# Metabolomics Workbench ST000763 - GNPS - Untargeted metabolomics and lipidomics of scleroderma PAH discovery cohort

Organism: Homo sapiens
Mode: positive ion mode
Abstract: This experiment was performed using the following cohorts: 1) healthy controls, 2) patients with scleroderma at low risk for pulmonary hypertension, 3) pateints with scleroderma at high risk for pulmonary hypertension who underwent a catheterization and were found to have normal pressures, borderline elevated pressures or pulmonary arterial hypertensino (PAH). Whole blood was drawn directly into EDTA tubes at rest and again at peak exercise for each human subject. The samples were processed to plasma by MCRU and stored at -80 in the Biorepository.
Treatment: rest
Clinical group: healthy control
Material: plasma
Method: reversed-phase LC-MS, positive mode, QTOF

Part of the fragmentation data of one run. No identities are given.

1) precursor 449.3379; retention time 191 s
59.0634	52
104.9924	3
315.2332	4
367.2819	75
389.2630	24
389.3336	3
414.3265	4
432.3436	9
449.3392	100

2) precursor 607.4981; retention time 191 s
322.2074	2
323.2271	100
341.2300	4
431.3788	3
590.4231	3
607.4987	83

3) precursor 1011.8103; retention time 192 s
309.2105	4
653.4917	3
667.5168	78
727.5350	11
951.7164	2
951.7729	2
951.8120	2
1011.8076	100

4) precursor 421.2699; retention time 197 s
88.1120	2
113.0004	18
169.0254	81
253.2506	2
256.9582	2
256.9997	4
300.9893	2
314.0074	2
321.1469	2
326.0432	4
338.2064	2
363.2203	2
403.3510	3
421.2701	100

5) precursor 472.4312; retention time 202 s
88.1115	3
100.1127	4
101.1132	4
102.1292	100
301.1452	2
315.1839	4
399.2461	3
412.2560	5
413.2671	63
414.2691	42
419.3939	5
423.3410	3
431.2629	3
437.3471	2
437.3871	10
455.2498	5

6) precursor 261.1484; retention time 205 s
57.0749	8
59.0646	4
88.1149	7
98.9739	100
99.9795	39
139.9996	34
141.0054	15
141.0381	12
158.9993	16
159.0321	20
160.0081	18
160.0402	23
177.0716	7
200.0687	15
201.0249	15
201.0561	18
220.0947	15
226.1972	12

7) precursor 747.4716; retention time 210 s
177.0887	11
184.0719	5
276.0980	7
400.1575	4
413.2650	6
438.2020	5
456.2138	6
506.1913	46
562.2559	43
600.3120	5
618.3183	97
674.3802	46
685.8313	7
687.3553	5
687.5631	5
729.5351	7
730.4398	31
747.4775	100

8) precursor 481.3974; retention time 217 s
84.0831	3
88.1136	51
89.1169	21
90.1199	4
169.0200	1
169.0325	4
295.1343	3
327.2916	19
394.2673	2
413.2696	9
421.2240	3
421.2704	5
437.2690	2
445.4095	8
463.3242	6
481.3920	100

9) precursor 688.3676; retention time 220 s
177.1112	7
285.1716	11
391.2753	16
403.2096	7
407.1888	6
411.2047	7
413.2224	6
431.2313	21
503.3010	27
511.2554	14
549.2661	18
551.2855	40
603.4915	6
625.4167	23
626.1795	8
626.2625	7
671.3427	36
688.3696	100

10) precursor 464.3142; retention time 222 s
74.0976	30
88.1127	3
165.0920	3
181.0261	10
423.3236	21
447.2874	100
464.3134	31

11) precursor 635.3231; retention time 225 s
184.0762	1
219.1695	3
231.2036	2
245.1227	3
245.1423	2
335.1765	1
361.0976	3
413.2550	2
467.1404	4
515.3418	2
523.1961	13
556.4169	2
573.1625	2
573.1819	3
579.2431	7
579.2682	17
617.1616	1
635.3260	100

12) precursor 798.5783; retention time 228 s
113.1340	2
149.0235	18
167.0339	7
261.1487	4
279.1597	8
391.2847	100
408.3110	3
798.5862	16

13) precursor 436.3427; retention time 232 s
71.0869	2
88.1129	3
113.1339	4
149.0227	47
167.0340	8
261.1497	5
279.1564	10
391.2857	56
395.2891	1
418.3762	3
419.1663	2
419.3132	1
436.3393	100

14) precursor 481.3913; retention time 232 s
88.1112	100
89.1154	55
90.1162	11
327.2857	29
413.2629	67
421.2359	33
445.3481	8
446.3763	15
464.3728	12

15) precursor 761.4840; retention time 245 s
179.1067	5
219.1743	90
688.3951	4
744.4567	11
761.4833	100

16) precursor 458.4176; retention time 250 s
88.1125	100
155.0301	2
173.0424	4
285.1667	3
286.1724	3
315.1755	3
397.2920	5
398.2954	31
441.2970	2
441.3249	5
441.3864	3
458.4194	75

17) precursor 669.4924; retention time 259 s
59.0623	1
279.0947	1
363.1699	1
413.2651	1
464.4359	1
486.4263	17
606.4615	1
610.4162	22
669.4891	100

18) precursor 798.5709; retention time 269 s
149.0233	18
167.0329	6
184.0720	4
261.1478	4
279.1582	8
391.2834	100
408.3105	3
780.5519	11
798.5657	41

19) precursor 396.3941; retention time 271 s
59.0635	100
88.1125	5
309.1984	3
338.3390	11
379.3095	8
379.3235	3
396.3965	76

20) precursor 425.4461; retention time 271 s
88.0757	2
88.0849	3
88.1133	100
102.1290	7
239.1480	6
240.1494	4
425.4434	31

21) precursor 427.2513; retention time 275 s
88.1135	9
97.0614	1
102.1283	1
164.9875	12
165.0982	1
179.0011	17
180.9721	1
192.9840	1
194.9891	2
247.0632	7
261.0753	1
261.0867	4
262.9756	1
263.0545	1
329.1229	1
329.1416	2
410.4030	2
427.2508	100

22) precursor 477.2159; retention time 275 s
57.0726	2
147.1166	2
159.0800	3
193.0409	3
205.0421	3
213.1648	5
215.1430	14
223.0523	22
241.0634	3
243.1747	6
271.2063	25
279.1151	38
297.1245	2
305.0341	20
335.1773	70
361.0966	52
417.1586	100
477.2159	9

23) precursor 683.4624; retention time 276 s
59.0632	2
272.2087	2
454.1215	3
455.1307	2
500.4420	8
509.1756	2
510.1893	8
511.1890	13
566.2549	8
567.2558	15
621.3139	3
622.3179	18
623.3145	100
624.4406	15
683.4623	31

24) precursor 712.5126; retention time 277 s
88.1130	30
89.1175	8
90.1201	2
184.0687	3
271.2031	2
509.1733	1
565.2727	2
621.3167	12
643.2981	7
644.2761	4
644.3065	2
694.3209	2
694.3654	15
694.3942	3
695.4036	3
712.5124	100

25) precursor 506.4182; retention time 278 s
88.1135	92
321.0178	3
321.1129	2
377.0888	18
377.1852	7
433.1393	4
433.1667	9
433.2567	10
471.2234	6
489.2155	16
489.2367	2
489.3102	28
506.4208	100

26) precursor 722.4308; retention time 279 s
60.0832	1
101.1082	2
102.1284	55
509.1824	6
565.2475	4
621.3093	68
720.1251	2
722.4253	100

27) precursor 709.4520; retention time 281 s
88.1133	100
89.1165	25
621.3090	4
707.1540	5

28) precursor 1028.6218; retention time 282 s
391.2851	2
509.1837	5
565.2470	9
621.3097	100
638.3368	37
1028.6125	14

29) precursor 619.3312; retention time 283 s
170.1081	8
184.0716	29
265.0989	20
321.1599	16
337.1537	100
339.2441	22
431.1402	69
433.1408	25
499.2278	14
509.1838	14
509.1997	20
565.2521	50
601.3999	15
601.4553	30
602.3389	45

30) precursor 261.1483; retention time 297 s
54.9870	7
88.1125	12
98.9770	100
99.9806	26
139.9997	36
140.0074	7
159.0002	39
159.0331	49
160.0322	26
178.0622	4
198.1919	4
201.0425	9
201.0654	13
220.0909	18

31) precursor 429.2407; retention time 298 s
88.1135	1
102.1272	2
109.1026	1
137.0938	3
163.0782	1
165.0907	27
205.1235	1
300.1606	2
366.9798	1
412.3159	1
412.3811	2
429.2401	100

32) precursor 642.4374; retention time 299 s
105.0700	9
119.0845	5
135.0787	3
252.1386	5
357.2587	4
385.2906	7
491.3725	3
505.3428	3
519.3353	2
601.4423	20
607.4140	2
625.3188	13
625.3406	3
625.4088	100
625.4478	19
625.4760	4
642.4336	54

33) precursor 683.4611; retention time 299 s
59.0636	4
413.2589	4
414.2700	1
455.1178	1
500.4818	3
510.1891	2
511.2045	2
524.4684	1
567.2387	5
567.2708	3
622.3072	7
623.3163	28
623.3567	3
623.4543	3
623.5029	2
624.4819	7
642.2983	1
683.4713	100

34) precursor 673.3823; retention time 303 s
120.0906	2
184.0719	35
184.0810	6
387.2979	22
388.2929	17
521.3875	5
522.3806	20
522.4047	10
560.0530	5
656.4430	100
656.4974	6

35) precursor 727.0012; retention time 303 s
86.0955	3
184.0717	17
184.0787	8
514.4425	12
514.4644	28
515.4430	3
638.4381	18
638.4614	34
639.4590	21
697.5231	100
697.6380	4
698.5055	21
698.5251	24
698.5546	24
699.5350	6
727.0090	38

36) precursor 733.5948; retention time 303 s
184.0732	27
675.5430	100
733.5939	17

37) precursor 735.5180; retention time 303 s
184.0728	16
185.0756	7
514.4644	3
638.4487	8
675.9619	3
676.5429	15
677.5449	100
697.5179	10
698.5143	3
705.5047	10
735.5238	31

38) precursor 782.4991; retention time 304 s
184.0744	2
514.4561	7
617.4113	4
638.4487	22
697.5228	73
698.5216	2
720.5038	3
782.5034	100

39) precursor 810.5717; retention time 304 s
184.0736	16
638.4621	2
697.5118	4
697.5332	3
698.5170	6
701.5067	5
750.4637	17
751.5109	5
752.5214	100
774.5076	3
779.4865	4
780.4608	2
792.5413	3
792.5852	6
810.5724	86

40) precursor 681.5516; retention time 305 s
59.0657	1
184.0736	3
185.0753	1
186.0798	1
223.0499	1
271.2151	1
279.1112	1
335.1753	1
468.4761	2
474.4428	1
474.4717	1
498.4855	14
509.1816	5
565.2479	5
621.3083	20
622.4794	25
664.4498	2
681.5500	100

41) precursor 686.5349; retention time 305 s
146.9832	2
184.0732	46
184.1086	2
514.4544	29
638.4468	30
639.4697	4
645.2933	13
669.3960	7
669.5082	3
675.5447	100
676.5100	3
676.5569	17
686.5278	61

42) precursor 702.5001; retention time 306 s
146.9804	2
184.0719	15
185.0752	1
219.1740	2
497.3970	1
497.4242	1
497.4515	2
503.3104	1
517.2888	1
519.4294	4
642.4250	2
643.4153	7
644.2919	2
684.5765	1
684.6058	1
685.3893	2
685.5136	1
702.4999	100

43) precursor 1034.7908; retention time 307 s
413.2662	74
414.2734	40
641.3767	5
643.2899	44
643.3423	3
644.2919	100
697.5193	26
698.5067	5
700.4704	9
700.4821	4
700.5112	5
873.5611	8
895.2759	6
973.2947	8
1003.9322	4
1004.1625	6

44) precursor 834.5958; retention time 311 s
184.0738	3
236.2380	8
264.2707	3
474.4647	7
492.4775	41
510.4859	8
540.4738	3
654.5325	3
664.4680	2
672.5400	2
723.5367	7
724.5443	2
771.5167	3
776.5093	3
776.5737	9
816.5859	42
817.5186	3
834.5874	100

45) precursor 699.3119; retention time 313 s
184.0747	100
309.1437	13
516.4468	13
516.4789	13
639.1512	63
639.1857	39
640.4541	44
675.5604	48
682.4029	73
697.5164	49
697.5375	10

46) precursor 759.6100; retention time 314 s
184.0731	23
701.5590	100
759.6118	19

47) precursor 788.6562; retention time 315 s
184.0729	18
599.4993	2
701.5580	100

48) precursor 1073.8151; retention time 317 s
540.4771	5
664.4590	15
665.4595	3
683.4346	2
723.5408	91
724.5474	17
726.4954	6
776.5146	3
803.4971	4
1012.4518	2
1073.8063	100

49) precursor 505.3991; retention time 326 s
59.0628	51
114.0876	2
114.0944	1
115.0877	3
149.0249	1
470.3651	2
470.3941	3
505.3999	100

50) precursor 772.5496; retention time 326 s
184.0737	12
496.3478	1
529.4929	1
589.4762	1
652.4637	1
653.4562	3
711.5391	1
712.5412	17
737.5237	1
749.5688	1
755.5518	1
772.5466	100

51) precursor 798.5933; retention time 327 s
113.1351	2
149.0233	19
167.0342	5
184.0736	27
261.1482	2
279.1600	12
391.2847	100
615.4921	5
711.5317	2
713.5450	5
738.5148	4
739.4749	5
754.5264	7

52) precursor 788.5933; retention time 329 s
184.0730	12
730.5369	100
788.5900	22

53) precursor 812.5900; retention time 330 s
184.0732	11
752.5181	6
754.5378	100
812.5806	44

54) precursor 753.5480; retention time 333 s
146.9813	10
184.0727	14
548.4736	17
569.4518	12
570.4543	71
693.4438	10
694.4457	100
751.1135	4

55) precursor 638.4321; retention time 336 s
88.1136	28
223.0519	1
271.2073	1
279.1156	2
335.1790	2
453.1222	3
509.1845	13
565.2465	10
621.3101	61
638.4333	100

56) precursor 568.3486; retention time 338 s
327.0783	6
383.1417	10
439.2023	39
495.2671	34
551.3251	100

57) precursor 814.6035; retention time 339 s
184.0730	12
631.4681	3
755.4622	3
756.5531	100
814.6003	30

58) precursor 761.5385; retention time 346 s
184.0732	24
703.5735	100
761.5441	5

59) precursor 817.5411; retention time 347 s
179.1058	7
184.0750	5
219.1745	32
235.1691	2
518.2822	1
576.2606	2
632.3405	3
688.3927	6
744.4540	7
744.4852	2
758.5618	2
759.5609	10
769.4844	2
800.5178	2
805.5220	1
806.5654	11
807.5834	2
817.5406	100

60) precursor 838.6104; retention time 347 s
184.0728	10
578.5239	3
780.5520	100
838.6036	25

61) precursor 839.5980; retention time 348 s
184.0730	11
756.5524	5
780.5484	6
781.5525	100
839.6074	31

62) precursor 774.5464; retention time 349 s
184.0725	22
496.3420	3
502.3291	1
583.4644	5
599.5184	1
621.4850	5
707.4545	2
708.4650	1
715.4702	1
744.5540	37
745.4521	2
745.4859	3
745.5463	4
745.5774	2
746.4948	3
766.5314	40
767.5402	4
774.5552	100

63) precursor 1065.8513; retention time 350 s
184.0724	25
703.5781	100
704.5708	18
707.5449	26
725.5560	78
726.5837	19
728.5032	33
728.5168	15
744.5532	11
782.5427	27
782.5747	68
783.5509	32
783.5964	34
804.5431	26
805.5255	20
806.5418	39
806.5790	38
1065.8619	20

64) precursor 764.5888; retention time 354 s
184.0731	78
337.2734	8
568.5069	3
623.4977	100
692.4901	5
706.5366	50
725.5735	3
751.5680	18

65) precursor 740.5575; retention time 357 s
184.0730	15
557.5082	2
599.5017	31
681.5010	3
725.5534	1
726.5555	1
729.5886	1
732.5555	2
740.5539	100

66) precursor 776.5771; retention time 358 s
184.0722	12
476.3072	1
478.3295	2
504.3459	1
526.3242	1
549.4853	1
599.5012	1
635.4992	2
648.4052	1
718.5905	1
732.5505	4
750.5485	1
770.4990	1
776.5662	100

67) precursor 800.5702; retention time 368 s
184.0719	14
185.0740	1
717.5956	2
758.5652	1
782.5258	2
782.5669	12
783.5239	1
783.5688	8
784.5789	6
800.5782	100

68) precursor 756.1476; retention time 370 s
125.0021	4
166.0612	3
184.0724	100
185.0770	8
567.5333	5

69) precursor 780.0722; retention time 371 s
146.9815	7
184.0730	46
185.0759	6
575.5015	14
597.4834	68
721.4767	84
758.5649	67
759.5693	100
760.5703	56

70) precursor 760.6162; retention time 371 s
86.0978	3
124.9996	8
184.0723	100
185.0753	61
186.0771	36
497.3420	3
498.3438	3
758.1479	11

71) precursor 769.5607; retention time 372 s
184.0730	25
575.5014	3
597.4843	11
721.4763	15
722.4821	2
758.5670	100
759.5692	20
760.5752	3
761.5750	3

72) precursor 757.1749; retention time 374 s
184.0726	100
185.0746	19
186.0815	3
755.5202	5

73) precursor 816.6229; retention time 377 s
184.0740	22
629.5480	2
631.5582	11
758.5695	100
808.5831	8

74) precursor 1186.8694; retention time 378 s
184.0744	8
746.5659	8
747.5021	5
747.5724	4
758.5757	7
780.5593	9
781.5621	10
782.5692	5
784.5873	81
785.5895	18
804.5295	5
804.5592	5
806.5657	100
807.5679	26
808.5779	24
809.5835	16
830.5411	4
830.5720	6
